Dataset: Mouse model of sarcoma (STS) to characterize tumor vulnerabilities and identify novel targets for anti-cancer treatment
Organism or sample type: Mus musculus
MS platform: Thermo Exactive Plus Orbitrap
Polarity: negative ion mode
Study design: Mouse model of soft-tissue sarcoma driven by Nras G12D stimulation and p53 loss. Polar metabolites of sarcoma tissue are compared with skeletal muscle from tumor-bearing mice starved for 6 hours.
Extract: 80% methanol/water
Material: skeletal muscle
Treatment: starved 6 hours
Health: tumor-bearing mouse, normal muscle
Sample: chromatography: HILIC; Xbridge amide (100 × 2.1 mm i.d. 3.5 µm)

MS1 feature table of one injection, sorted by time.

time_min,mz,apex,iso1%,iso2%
2.46,178.018,4.7e4,-,-
2.46,174.023,3.6e4,-,-
2.46,119.976,2.4e4,-,-
2.46,230.965,9.8e3,-,-
2.46,187.007,9.7e3,-,-
2.48,89.033,2.1e5,-,-
2.48,79.957,8.3e4,-,-
2.48,153.982,4.6e4,-,-
2.48,148.040,3.5e4,-,-
2.48,167.035,2.6e4,-,-
2.48,125.991,2.6e4,-,-
2.48,377.283,2.5e4,-,-
2.48,198.035,1.3e4,-,-
2.50,89.015,2.7e5,-,-
2.50,89.052,2.3e5,-,-
2.50,181.000,1.2e5,-,-
2.50,80.965,7.2e4,-,-
2.50,88.970,4.8e4,-,-
2.50,123.020,2.8e4,-,-
2.50,193.070,2.6e4,-,-
2.50,398.320,2.3e4,-,-
2.50,337.311,1.4e4,-,-
2.52,89.019,2.4e5,-,-
2.52,311.296,8.6e4,-,-
2.52,167.018,3.3e4,-,-
2.52,106.981,2.8e4,-,-
2.52,155.010,2.7e4,-,-
2.52,138.020,1.6e4,-,-
2.52,182.013,1.4e4,-,-
2.52,347.273,1.3e4,-,-
2.52,202.109,1.2e4,-,-
2.54,94.981,2.7e5,-,-
2.54,88.997,2.7e5,-,-
2.54,152.002,2.0e5,-,-
2.54,300.040,1.4e5,-,-
2.54,88.012,1.4e5,-,-
2.54,112.955,1.0e5,-,-
2.54,165.019,8.0e4,-,-
2.54,135.945,7.1e4,-,-
2.54,89.054,6.0e4,-,-
2.54,514.284,4.8e4,-,-
2.54,160.062,4.2e4,-,-
2.54,204.067,4.2e4,-,-
2.54,158.912,3.7e4,-,-
2.54,72.017,3.1e4,-,-
2.54,110.899,3.0e4,-,-
2.54,146.028,2.9e4,-,-
2.54,139.007,1.3e4,-,-
2.54,145.054,1.1e4,-,-
2.54,655.273,9.7e3,-,-
2.56,197.032,2.5e5,-,-
2.56,126.905,1.6e5,-,-
2.56,240.000,9.9e4,-,-
2.56,230.997,6.4e4,-,-
2.56,70.946,3.8e4,-,-
2.56,140.002,3.7e4,-,-
2.56,295.067,3.5e4,-,-
2.56,714.303,3.2e4,-,-
2.56,172.098,2.7e4,-,-
2.58,125.001,1.6e5,-,-
2.58,125.929,7.4e4,-,-
2.58,130.023,5.4e4,-,-
2.58,133.051,3.9e4,-,-
2.58,888.626,3.0e4,-,-
2.58,203.989,2.7e4,-,-
2.58,147.066,2.5e4,-,-
2.58,211.001,1.5e4,-,-
2.58,223.798,1.1e4,-,-
2.60,487.367,8.3e4,-,-
2.60,112.986,2.7e4,-,-
2.60,479.223,2.7e4,-,-
2.62,372.304,2.1e5,28,32
2.62,146.025,4.2e4,-,-
2.62,216.981,3.5e4,-,-
2.62,248.973,2.1e4,-,-
2.64,773.538,2.8e5,45,-
2.64,775.552,1.2e5,-,-
2.64,83.025,5.8e4,-,-
2.64,447.361,3.6e4,-,-
2.64,136.863,2.9e4,-,-
2.64,153.992,1.9e4,-,-
2.64,125.900,1.9e4,-,-
2.66,189.004,2.0e5,-,-
2.66,225.994,1.1e5,-,-
2.66,72.993,1.1e5,-,-
2.66,161.009,9.4e4,-,-
2.66,235.997,7.8e4,-,-
2.66,226.012,3.0e4,-,-
2.68,145.014,3.3e5,-,-
2.68,460.320,3.2e5,25,28
2.68,85.030,3.2e5,-,-
2.68,786.533,3.2e5,38,-
2.68,178.000,3.1e5,-,-
2.68,124.988,2.7e5,-,-
2.68,810.532,2.5e5,45,23
2.68,494.281,2.4e5,33,59
2.68,861.555,2.4e5,44,22
2.68,458.304,2.4e5,27,32
2.68,470.281,2.3e5,25,54
2.68,859.538,2.2e5,44,-
2.68,806.502,2.0e5,37,-
2.68,788.548,1.8e5,47,-
2.68,882.530,1.7e5,-,-
2.68,552.272,1.5e5,28,-
2.68,881.523,1.5e5,-,-
2.68,137.024,1.5e5,-,-
2.68,833.521,1.4e5,-,-
2.68,158.061,1.3e5,-,-
2.68,832.516,1.3e5,-,-
2.68,115.004,1.1e5,-,-
2.68,259.023,1.0e5,-,-
2.68,131.035,9.6e4,-,-
2.68,528.273,8.9e4,-,-
2.68,131.071,7.8e4,-,-
2.68,808.516,7.4e4,36,-
2.68,167.035,7.2e4,-,-
2.68,83.014,6.6e4,-,-
2.68,265.075,6.5e4,-,-
2.68,506.289,6.4e4,-,-
2.68,160.041,6.2e4,-,-
2.68,514.285,5.4e4,-,-
2.68,164.035,4.7e4,-,-
2.68,784.517,4.2e4,-,-
2.68,200.020,4.0e4,-,-
2.68,405.290,4.0e4,-,-
2.68,880.517,3.9e4,-,-
2.68,232.119,2.0e4,-,-
2.68,147.030,1.5e4,-,-
2.68,855.508,1.4e4,-,-
2.70,164.021,2.5e5,-,-
2.70,283.264,1.8e5,25,-
2.70,178.064,1.8e5,-,-
2.70,434.304,1.4e5,-,-
2.70,135.990,1.2e5,-,-
2.70,181.051,1.2e5,-,-
2.70,136.071,1.0e5,-,-
2.70,432.289,8.6e4,-,-
2.70,621.337,5.9e4,47,-
2.70,396.349,5.7e4,-,-
2.70,436.301,5.1e4,-,-
2.70,830.500,4.1e4,31,-
2.70,760.517,2.7e4,-,-
2.70,201.113,2.5e4,-,-
2.70,409.236,1.3e4,-,-
2.71,251.202,7.6e4,-,-
2.71,151.040,5.2e4,-,-
2.71,75.009,5.0e4,-,-
2.71,158.082,4.8e4,-,-
2.71,261.020,2.5e4,-,-
2.73,227.202,1.8e5,17,-
2.73,103.004,1.1e5,-,-
2.73,277.156,3.1e4,-,-
2.73,568.269,3.1e4,-,-
2.73,297.098,2.6e4,-,-
2.73,308.078,2.5e4,-,-
2.73,188.093,2.3e4,-,-
2.73,462.336,2.2e4,-,-
2.73,190.055,1.1e4,-,-
2.75,602.302,1.8e5,31,29
2.75,225.186,1.5e5,-,-
2.75,524.299,1.4e5,27,-
2.75,134.047,9.5e4,-,-
2.75,125.036,8.5e4,-,-
2.75,626.349,7.3e4,30,-
2.75,442.250,6.9e4,16,-
2.75,440.234,5.5e4,-,-
2.75,146.867,5.0e4,-,-
2.75,128.892,4.3e4,-,-
2.75,522.284,4.2e4,-,-
2.75,325.312,3.8e4,-,-
2.75,190.051,3.7e4,-,-
2.75,135.895,3.5e4,-,-
2.75,404.258,3.2e4,-,-
2.75,138.039,3.0e4,-,-
2.75,184.944,2.6e4,-,-
2.75,205.160,2.3e4,-,-
2.75,267.081,2.3e4,-,-
2.75,132.886,1.2e4,-,-
2.75,199.076,1.1e4,-,-
2.77,578.303,2.9e5,27,26
2.77,619.291,1.4e5,33,-
2.77,602.347,1.0e5,25,-
2.77,332.059,7.8e4,-,-
2.77,298.990,5.9e4,-,-
2.77,144.870,5.4e4,-,-
2.77,130.889,4.5e4,-,-
2.77,174.023,3.5e4,-,-
2.77,263.059,3.2e4,-,-
2.77,129.092,3.1e4,-,-
2.77,201.026,2.8e4,-,-
2.77,334.056,2.7e4,-,-
2.77,270.070,2.2e4,-,-
2.77,643.290,2.1e4,-,-
2.77,198.924,1.2e4,-,-
2.79,514.307,1.2e5,25,23
2.79,377.258,1.1e5,29,-
2.79,528.308,5.2e4,-,-
2.79,538.351,4.7e4,-,-
2.79,595.289,3.7e4,-,-
2.79,401.303,3.6e4,-,-
2.81,526.295,9.7e4,-,-
2.81,144.067,5.0e4,-,-
2.81,223.170,4.5e4,-,-
2.81,185.112,2.7e4,-,-
2.81,182.947,2.4e4,-,-
2.81,160.842,1.6e4,-,-
2.81,166.984,1.3e4,-,-
2.81,766.382,8.9e3,-,-
2.83,98.025,2.7e4,-,-
2.85,134.895,3.5e5,-,-
2.85,599.321,2.5e5,28,-
2.85,460.283,2.3e5,22,-
2.85,293.034,2.1e5,-,-
2.85,136.892,1.1e5,-,-
2.85,293.055,8.8e4,-,-
2.85,504.309,4.9e4,-,-
2.85,180.016,4.1e4,-,-
2.85,261.055,2.1e4,-,-
2.85,571.289,1.9e4,-,-
2.85,215.010,1.5e4,-,-
2.85,211.001,1.5e4,-,-
2.87,269.067,2.1e5,-,-
2.87,450.299,9.3e4,-,-
2.87,199.170,8.8e4,-,-
2.87,597.305,4.5e4,-,-
2.87,256.077,4.1e4,-,-
2.87,616.295,2.0e4,-,-
2.87,252.980,1.8e4,-,-
2.89,556.319,3.5e5,34,24
2.89,580.363,3.5e5,27,-
2.89,146.983,1.5e5,-,-
2.89,254.080,1.2e5,-,-
2.89,89.006,1.1e5,-,-
2.89,89.044,9.3e4,-,-
2.89,492.346,3.9e4,-,-
2.89,165.041,2.0e4,-,-
2.89,506.324,2.0e4,-,-
2.91,422.190,1.6e5,24,37
2.91,508.341,9.2e4,-,-
2.91,148.980,6.8e4,-,-
2.91,544.317,5.3e4,-,-
2.91,209.024,2.5e4,-,-
2.93,476.278,1.7e5,41,-
2.93,579.351,1.2e5,-,-
2.93,147.066,4.6e4,-,-
2.95,610.375,1.7e5,37,-
2.95,568.363,8.2e4,-,-
2.95,144.030,1.6e4,-,-
2.97,608.357,2.2e5,38,-
2.97,127.040,1.0e5,-,-
2.97,598.373,7.6e4,-,-
2.99,116.072,5.7e4,-,-
2.99,566.383,5.6e4,-,-
3.01,301.104,1.5e5,-,-
3.01,596.394,8.2e4,-,-
3.01,87.045,6.8e4,-,-
3.01,386.172,6.8e4,-,-
3.01,155.010,6.0e4,-,-
3.01,775.443,3.0e4,-,-
3.01,446.234,3.0e4,-,-
3.03,96.555,1.3e5,-,-
3.03,329.360,1.2e5,-,-
3.03,881.550,8.6e4,-,-
3.03,582.342,7.1e4,-,-
3.03,114.056,2.3e4,-,-
3.03,328.574,2.1e4,-,-
3.04,171.028,1.8e5,-,-
3.04,243.171,1.0e5,-,-
3.04,171.066,8.9e4,-,-
3.04,180.034,8.7e4,-,-
3.04,314.122,8.4e4,-,-
3.04,552.330,7.3e4,-,-
3.04,227.104,6.8e4,-,-
3.04,540.330,2.8e4,-,-
3.06,773.436,1.5e5,57,-
3.06,193.064,9.7e4,-,-
3.06,571.382,7.8e4,-,-
3.06,188.093,2.5e4,-,-
3.06,466.294,2.5e4,-,-
3.08,206.046,2.1e5,-,-
3.08,167.013,1.4e5,-,-
3.08,570.378,1.1e5,-,-
3.08,386.246,1.1e5,-,-
3.08,540.366,9.5e4,-,-
3.08,247.014,2.6e4,-,-
3.10,189.040,2.4e5,-,-
3.10,89.042,2.3e5,-,-
3.12,112.988,1.5e5,-,-
3.12,103.004,5.8e4,-,-
3.12,784.495,5.3e4,-,-
3.12,313.052,2.5e4,-,-
3.12,235.109,2.1e4,-,-
3.14,384.197,1.1e5,24,-
3.14,307.035,9.0e4,-,-
3.14,466.330,7.7e4,-,-
3.14,226.990,2.3e4,-,-
3.14,217.003,2.3e4,-,-
3.16,185.112,1.8e4,-,-
3.22,212.023,2.0e5,-,-
3.22,131.035,8.6e4,-,-
3.22,438.299,7.6e4,-,-
3.22,216.088,7.0e4,-,-
3.22,210.983,5.8e4,-,-
3.22,330.117,4.9e4,-,-
3.22,172.143,4.4e4,-,-
3.22,219.101,2.6e4,-,-
3.22,339.327,2.1e4,-,-
3.24,104.043,2.5e5,-,-
3.24,392.120,2.1e5,-,-
3.24,317.099,2.0e5,-,-
3.24,228.000,1.9e5,-,-
3.24,410.131,1.8e5,-,-
3.24,254.015,1.3e5,-,-
3.24,229.156,1.1e5,-,-
3.24,291.057,9.6e4,-,-
3.24,220.107,8.4e4,-,-
3.24,437.214,7.9e4,-,-
3.24,146.082,7.2e4,-,-
3.24,72.017,5.4e4,-,-
3.24,127.076,5.0e4,-,-
3.26,287.089,6.3e4,-,-
3.26,237.091,5.1e4,-,-
3.29,228.071,2.7e4,-,-
3.31,89.014,3.4e5,-,-
3.31,171.066,7.4e4,-,-
3.33,229.033,2.0e5,-,-
3.33,892.575,1.9e5,-,-
3.33,95.976,1.5e5,-,-
3.33,842.560,4.8e4,-,-
3.35,124.988,1.1e5,-,-
3.35,140.002,1.0e5,-,-
3.35,126.905,9.0e4,-,-
3.35,760.497,5.2e4,-,-
3.35,215.054,5.2e4,-,-
3.35,402.207,1.7e4,-,-
3.37,88.997,3.3e5,-,-
3.37,89.034,3.3e5,-,-
3.37,112.988,3.3e5,-,-
3.37,171.139,3.0e5,-,-
3.37,89.036,2.1e5,-,-
3.37,191.020,1.6e5,-,-
3.37,810.510,5.9e4,56,-
3.37,217.012,4.5e4,-,-
3.37,365.343,3.9e4,-,-
3.37,267.072,2.2e4,-,-
3.37,683.420,2.0e4,-,-
3.37,245.066,1.2e4,-,-
3.39,309.047,3.2e5,-,-
3.39,135.030,1.9e5,-,-
3.39,302.052,1.6e5,-,-
3.39,893.578,1.1e5,35,-
3.39,89.043,7.8e4,-,-
3.39,134.895,7.7e4,-,-
3.39,347.026,7.0e4,-,-
3.39,868.574,6.9e4,35,-
3.39,789.579,4.2e4,-,-
3.39,126.020,3.9e4,-,-
3.39,338.073,3.7e4,-,-
3.39,86.033,2.7e4,-,-
3.39,295.067,1.8e4,-,-
3.39,136.892,1.5e4,-,-
3.39,336.058,9.3e3,-,-
3.41,186.046,1.3e5,-,-
3.41,240.049,9.4e4,-,-
3.41,236.005,3.0e4,-,-
3.41,285.023,2.2e4,-,-
3.44,320.063,2.5e5,-,-
3.44,201.057,4.3e4,-,-
3.44,761.498,2.9e4,-,-
3.44,115.021,2.5e4,-,-
3.46,117.056,2.7e4,-,-
3.46,211.022,2.5e4,-,-
3.46,203.989,2.4e4,-,-
3.48,83.014,1.5e5,-,-
3.48,837.531,2.9e4,-,-
3.48,310.050,2.9e4,-,-
3.48,208.028,1.3e4,-,-
3.48,555.350,1.0e4,-,-
3.50,112.988,3.4e5,-,-
3.50,862.566,3.1e5,50,-
3.50,112.052,2.5e5,-,-
3.50,130.051,1.4e5,5,-
3.50,128.030,6.9e4,-,-
3.50,155.002,6.1e4,-,-
3.50,103.004,4.2e4,-,-
3.50,129.092,4.1e4,-,-
3.50,321.066,3.5e4,-,-
3.50,316.121,2.7e4,-,-
3.50,293.151,1.8e4,-,-
3.50,158.912,1.8e4,-,-
3.50,230.159,1.0e4,-,-
3.52,187.098,1.7e5,11,-
3.52,117.015,1.5e5,-,-
3.52,759.570,7.5e4,45,-
3.52,217.003,3.6e4,-,-
3.52,201.026,3.5e4,-,-
3.52,226.012,2.9e4,-,-
3.52,189.004,2.5e4,-,-
3.52,203.037,1.9e4,-,-
3.52,123.020,1.6e4,-,-
